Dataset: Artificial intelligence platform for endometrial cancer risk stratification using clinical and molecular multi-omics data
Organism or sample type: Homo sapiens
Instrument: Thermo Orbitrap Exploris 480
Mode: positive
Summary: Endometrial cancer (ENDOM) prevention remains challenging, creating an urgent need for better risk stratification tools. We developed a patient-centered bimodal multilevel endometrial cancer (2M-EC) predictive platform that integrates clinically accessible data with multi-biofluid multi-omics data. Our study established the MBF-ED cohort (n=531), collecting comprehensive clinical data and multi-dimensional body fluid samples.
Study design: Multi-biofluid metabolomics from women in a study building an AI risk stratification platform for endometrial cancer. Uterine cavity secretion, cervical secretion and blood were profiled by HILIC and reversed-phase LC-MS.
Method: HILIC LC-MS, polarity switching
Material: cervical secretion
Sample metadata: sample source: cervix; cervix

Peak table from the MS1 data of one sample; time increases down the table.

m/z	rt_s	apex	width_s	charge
138.022	71	8.5e5	7	-
298.274	71	5.3e5	7	-
109.101	71	5.2e5	13	-
80.050	71	3.4e5	17	-
154.086	71	3.2e5	4	-
100.039	71	2.5e5	8	-
176.092	72	1.7e6	11	-
188.092	72	6.7e5	9	-
276.269	72	6.5e5	5	-
240.945	72	2.4e5	7	-
156.102	72	1.6e6	22	-
689.491	72	1.0e6	17	-
349.183	72	6.5e5	13	-
345.231	72	6.3e5	9	-
317.056	72	4.4e5	26	-
344.262	72	4.1e5	18	-
272.259	72	3.7e5	7	-
331.205	72	3.6e5	24	-
416.257	72	3.6e5	6	-
410.978	72	3.2e5	9	-
318.240	72	2.9e5	19	-
299.233	72	2.7e5	7	-
282.066	72	2.6e5	7	-
208.133	72	2.5e5	7	-
70.065	72	2.3e5	11	-
174.132	72	2.3e5	7	-
726.523	73	1.0e6	16	-
328.204	73	5.0e5	8	-
227.212	73	3.5e5	9	-
268.104	73	2.6e5	24	-
559.472	74	2.9e5	27	-
725.520	74	2.6e6	16	2
110.096	74	4.1e5	11	-
224.971	74	4.0e5	9	-
290.212	74	3.3e5	25	-
320.233	74	3.3e5	9	-
605.550	74	3.2e5	17	-
629.546	74	3.0e5	26	-
843.584	74	3.0e5	9	2
458.472	75	2.6e6	3	1
218.212	75	2.6e6	13	1
83.060	75	2.5e6	23	-
85.076	75	1.2e6	13	-
689.993	75	9.7e5	15	-
139.075	75	7.4e5	14	-
106.086	75	6.7e5	8	-
365.157	75	5.9e5	11	-
88.076	75	4.9e5	22	-
217.155	75	4.0e5	13	-
72.044	75	3.7e5	26	-
177.066	75	3.1e5	9	-
324.217	75	2.9e5	15	-
266.160	75	2.6e5	8	-
130.086	76	1.9e6	10	-
173.128	76	1.8e6	15	-
148.097	76	1.6e6	9	-
97.040	76	1.1e6	34	-
128.107	76	9.1e5	11	-
145.097	76	8.5e5	12	-
116.071	76	7.9e5	14	-
195.110	76	7.4e5	11	-
129.066	76	5.8e5	15	-
568.735	76	5.0e5	13	-
356.254	76	3.9e5	13	-
127.087	76	3.4e5	20	-
312.326	76	2.6e5	8	-
422.286	76	2.3e5	5	-
146.081	76	2.3e5	25	-
510.337	76	5.1e5	7	2
174.112	76	3.7e5	15	-
593.088	77	6.6e5	7	3
147.055	77	2.2e5	13	-
290.269	78	2.4e6	18	1
144.102	78	8.6e5	13	-
154.050	78	7.2e5	13	-
568.400	78	6.1e5	8	-
175.050	78	5.5e5	28	-
411.231	78	3.9e5	18	-
258.279	78	3.7e5	4	-
732.553	78	3.2e5	27	-
272.147	78	3.2e5	13	-
171.138	78	3.2e5	22	-
550.350	78	3.1e5	25	-
162.112	78	3.1e5	13	-
306.206	78	3.0e5	15	-
466.352	78	2.9e5	8	-
323.233	78	2.6e5	5	-
280.212	78	2.6e5	6	-
301.119	78	2.3e5	14	-
275.049	78	2.3e6	19	-
816.588	78	9.2e5	21	1
879.613	78	6.0e5	8	-
236.132	78	5.9e5	7	-
188.128	78	3.9e5	29	-
587.078	78	2.8e5	5	-
625.518	78	2.5e5	22	-
137.065	78	2.4e5	20	-
136.039	78	2.4e5	6	-
592.419	79	1.4e6	9	3
854.568	79	5.7e5	14	1
727.025	79	3.5e5	16	-
762.591	79	3.4e5	22	-
147.076	79	2.9e5	12	-
874.667	79	2.8e5	7	-
478.312	79	2.5e5	6	-
712.006	80	8.3e5	13	2
189.078	80	2.8e5	15	-
872.652	80	2.4e5	5	-
876.683	80	3.7e5	15	1
372.231	80	3.3e5	16	-
749.038	80	3.0e5	17	-
757.557	80	2.7e5	6	-
226.217	80	2.4e5	7	-
747.534	81	2.2e6	16	-
468.368	81	1.2e6	14	1
372.243	81	8.5e5	7	1
183.076	81	8.3e5	6	-
165.066	81	7.4e5	7	-
880.114	81	6.4e5	9	-
84.044	81	5.5e5	24	-
144.065	81	5.2e5	20	-
276.052	81	3.7e5	15	-
326.341	81	2.4e5	9	-
183.113	82	3.7e5	15	-
413.348	82	2.6e5	7	-
490.459	82	1.4e6	4	1
572.334	82	3.2e5	25	-
444.299	82	3.0e5	17	-
87.055	82	2.8e5	25	-
557.456	82	2.2e5	24	-
748.035	83	1.7e6	17	-
711.505	83	1.0e6	15	-
134.081	83	8.1e5	9	-
286.311	83	7.2e5	10	-
583.076	83	5.4e5	5	3
245.733	83	5.1e5	3	-
231.170	83	4.2e5	9	-
508.360	83	3.4e5	17	-
124.076	83	2.8e5	18	-
519.377	83	2.3e5	4	-
433.283	84	9.2e5	13	1
279.137	84	7.0e5	17	-
294.191	84	5.6e5	16	-
250.165	84	5.5e5	19	-
250.094	84	4.8e5	24	-
161.092	84	2.5e5	11	-
846.636	84	3.9e5	12	-
248.237	84	3.7e5	7	-
328.248	84	2.5e5	4	-
421.273	85	2.4e6	20	-
396.420	85	1.4e6	5	1
262.111	85	6.5e5	10	-
850.666	85	4.9e5	18	1
250.147	85	4.4e5	7	-
532.351	85	3.5e5	13	-
844.621	85	3.0e5	11	-
273.218	85	2.2e5	6	-
415.253	86	1.3e6	32	-
331.092	86	4.6e5	17	-
516.301	86	3.6e5	20	-
814.570	86	3.0e5	20	-
459.229	86	2.9e5	11	-
178.107	86	2.4e5	7	-
812.555	86	2.2e5	9	-
848.652	86	7.9e5	13	1
294.229	86	6.6e5	19	-
541.262	86	5.6e5	13	1
866.098	86	5.0e5	4	-
443.255	86	3.8e5	10	-
522.339	86	3.7e5	12	-
316.173	86	3.6e5	12	-
192.087	86	3.4e5	9	-
174.066	86	3.0e5	20	-
252.269	86	2.4e5	14	-
866.601	86	2.2e5	4	-
818.605	87	3.1e6	13	1
776.558	87	1.9e6	12	1
901.625	87	7.8e5	13	1
858.599	87	7.0e5	17	1
437.235	87	5.0e5	13	-
422.276	87	4.7e5	13	-
503.306	87	4.5e5	20	-
798.541	87	4.4e5	8	-
860.614	87	4.3e5	11	1
460.311	87	4.2e5	12	-
796.524	87	3.5e5	16	-
525.288	87	3.3e5	13	-
820.525	87	2.3e5	6	-
607.095	88	8.2e5	11	3
232.154	88	5.6e5	19	-
268.264	88	3.6e5	13	-
388.394	88	3.4e5	3	-
524.335	88	3.0e5	15	-
619.490	88	2.6e5	18	-
453.209	88	1.2e6	9	1
430.317	88	3.8e5	26	-
127.050	88	3.2e5	27	-
434.396	88	3.0e5	7	-
548.364	88	2.7e5	15	-
774.542	89	1.7e6	11	1
770.048	89	1.5e6	20	-
206.102	89	1.1e6	11	-
247.115	89	4.0e5	9	-
226.144	89	3.4e5	26	-
181.095	89	3.3e5	11	-
209.117	89	3.0e5	22	-
288.269	89	2.7e5	4	-
225.133	89	2.4e5	8	-
320.256	89	2.3e5	4	-
842.603	89	2.3e5	9	-
812.497	89	2.3e5	6	-
80.050	89	2.3e5	3	-
378.215	90	1.6e6	30	-
300.290	90	9.3e5	14	1
772.525	90	6.7e5	8	1
125.060	90	3.8e5	15	-
120.081	90	2.5e5	23	-
115.050	90	2.3e5	6	-
820.622	90	2.8e6	15	1
733.517	90	1.0e6	15	2
865.596	90	4.0e5	14	-
162.076	90	3.5e5	11	-
822.636	91	1.4e6	15	1
753.562	91	8.0e5	21	-
454.353	91	6.7e5	14	-
788.556	91	6.3e5	13	1
360.362	91	5.0e5	3	-
130.159	91	4.8e5	28	-
85.175	91	4.4e5	11	-
386.321	91	4.2e5	19	-
208.118	91	4.1e5	9	-
338.253	91	3.9e5	15	-
384.236	91	3.6e5	25	-
276.181	91	3.5e5	13	-
771.051	91	3.4e5	11	-
85.287	91	2.7e5	10	-
97.065	91	2.3e5	6	-
902.126	92	6.5e5	9	-
142.086	92	6.5e5	14	-
787.486	92	3.2e5	8	1
136.087	92	3.9e5	9	-
219.174	92	3.2e5	13	-
750.542	93	3.5e6	13	1
769.547	93	2.0e6	19	1
752.557	93	1.8e6	20	-
159.113	93	1.3e6	9	-
856.583	93	7.4e5	15	-
364.261	93	6.8e5	14	1
254.248	93	6.2e5	12	-
88.051	93	4.6e5	30	-
203.139	93	4.3e5	13	-
607.764	93	4.2e5	13	-
771.511	93	3.9e5	7	-
312.254	93	3.3e5	3	-
92.845	93	3.2e5	9	-
162.066	93	3.2e5	21	-
754.567	93	2.8e5	11	-
629.314	93	2.8e5	9	-
226.191	93	2.5e5	18	-
870.542	93	2.4e5	5	-
181.159	93	2.3e5	4	-
607.508	94	8.5e5	13	-
764.559	94	6.5e5	9	1
88.290	94	5.4e5	9	-
92.734	94	5.3e5	11	-
227.183	94	5.1e5	9	-
338.217	94	4.9e5	15	-
190.107	94	4.2e5	9	-
265.122	94	3.9e5	10	-
279.093	94	3.7e5	28	-
254.212	94	3.7e5	11	-
592.390	94	3.7e5	11	-
862.629	94	3.6e5	11	-
88.022	94	3.5e5	14	-
820.585	94	3.4e5	3	-
779.577	94	3.1e5	13	-
611.539	94	2.9e5	10	-
92.510	94	2.8e5	11	-
237.196	94	2.8e5	26	-
404.225	94	2.4e5	11	-
498.389	94	2.2e5	5	-
830.568	94	3.4e6	14	-
385.274	94	6.7e5	15	1
358.227	94	5.5e5	8	-
609.523	94	5.4e5	9	-
310.201	94	4.9e5	27	-
131.118	94	4.3e5	9	-
873.560	94	3.4e5	8	-
340.286	94	3.1e5	16	-
285.181	94	3.1e5	13	-
104.107	94	2.8e5	4	-
169.134	95	1.0e6	57	-
497.236	95	8.9e5	17	1
240.269	95	4.0e5	3	-
360.199	95	3.8e5	13	-
163.148	95	2.5e5	6	-
258.280	95	2.4e6	9	-
272.295	95	8.6e5	6	-
89.731	95	7.3e5	4	-
361.273	95	6.3e5	12	-
533.717	95	6.2e5	4	-
466.311	95	5.0e5	11	-
786.483	95	4.9e5	8	-
428.373	95	4.7e5	18	-
248.095	95	4.3e5	8	-
847.544	95	3.7e5	7	-
126.066	95	2.9e5	23	-
686.442	95	2.8e5	23	-
831.572	96	1.7e6	11	-
398.435	96	9.1e5	7	-
426.358	96	5.1e5	15	-
202.180	96	4.8e5	6	-
648.379	96	4.8e5	20	-
530.287	96	4.1e5	14	-
318.315	97	1.7e6	4	-
90.067	97	1.1e6	17	-
838.628	97	1.1e6	17	-
89.843	97	8.1e5	21	-
116.071	97	6.7e5	9	-
547.333	97	5.5e5	9	-
585.288	97	4.8e5	12	-
554.287	97	3.9e5	13	-
725.530	98	2.7e6	14	-
755.531	98	1.2e6	11	-
791.560	99	1.9e6	14	-
622.105	99	7.5e5	13	-
134.095	99	6.6e5	5	-
746.510	99	6.2e5	11	-
76.076	99	1.7e6	5	-
305.322	99	1.6e6	4	-
726.534	99	1.4e6	5	-
76.074	99	1.0e6	5	-
848.555	99	9.6e5	17	-
382.243	99	8.3e5	12	-
583.508	99	8.2e5	11	-
90.179	99	6.5e5	15	-
76.326	99	5.6e5	4	-
846.539	100	1.2e6	15	-
756.033	100	1.1e6	15	-
97.076	100	7.6e5	23	-
828.551	101	2.7e6	13	1
302.284	101	1.2e6	5	-
722.512	101	1.2e6	5	-
89.619	101	2.2e6	13	-
844.525	101	2.0e6	11	1
89.731	101	1.2e6	11	-
621.770	101	1.1e6	7	-
604.353	101	7.6e5	13	-
794.566	101	4.3e5	20	-
458.472	102	2.8e6	13	-
797.625	102	1.6e6	28	-
214.253	102	1.6e6	11	-
541.262	102	6.0e5	9	-
819.608	102	4.2e5	3	-
294.230	102	4.2e5	3	-
269.071	103	6.5e5	4	-
294.243	103	9.1e5	27	-
401.283	103	5.5e5	9	-
302.305	103	5.3e5	17	-
723.515	103	4.5e5	5	-
533.717	103	4.3e5	11	-
298.274	103	3.5e5	11	-
792.061	104	1.5e6	17	-
323.252	105	1.5e6	16	-
459.475	105	9.8e5	13	-
503.306	105	9.1e5	12	-
85.399	105	4.1e5	9	-
923.639	105	3.8e5	4	-
232.154	105	2.3e5	4	-
87.064	105	1.7e6	14	-
790.535	105	1.0e6	11	-
790.575	105	7.0e5	9	-
628.537	105	6.9e5	21	-
849.560	105	4.0e5	7	-
311.269	105	3.8e5	13	-
209.172	105	2.6e5	6	-
86.953	106	3.4e6	19	-
820.525	106	2.9e6	13	1
651.533	106	6.3e5	9	-
276.269	106	5.5e5	5	-
114.091	106	4.3e5	3	-
847.544	106	3.6e5	11	-
800.649	106	3.5e5	8	-
385.450	106	3.5e5	7	-
793.063	106	3.3e5	5	-
630.524	106	2.5e5	8	-
663.454	107	5.7e5	17	1
279.093	107	4.9e5	17	-
818.604	107	4.7e5	9	-
283.175	107	4.1e5	15	-
88.022	107	3.7e5	5	-
256.264	107	3.6e5	7	-
82.053	107	2.9e5	5	-
629.314	107	2.4e5	5	-
244.264	107	2.7e6	10	1
798.636	107	1.4e6	19	-
200.237	107	5.6e5	11	-
273.218	107	4.5e5	10	-
649.519	107	4.2e5	11	-
160.097	107	4.2e5	7	-
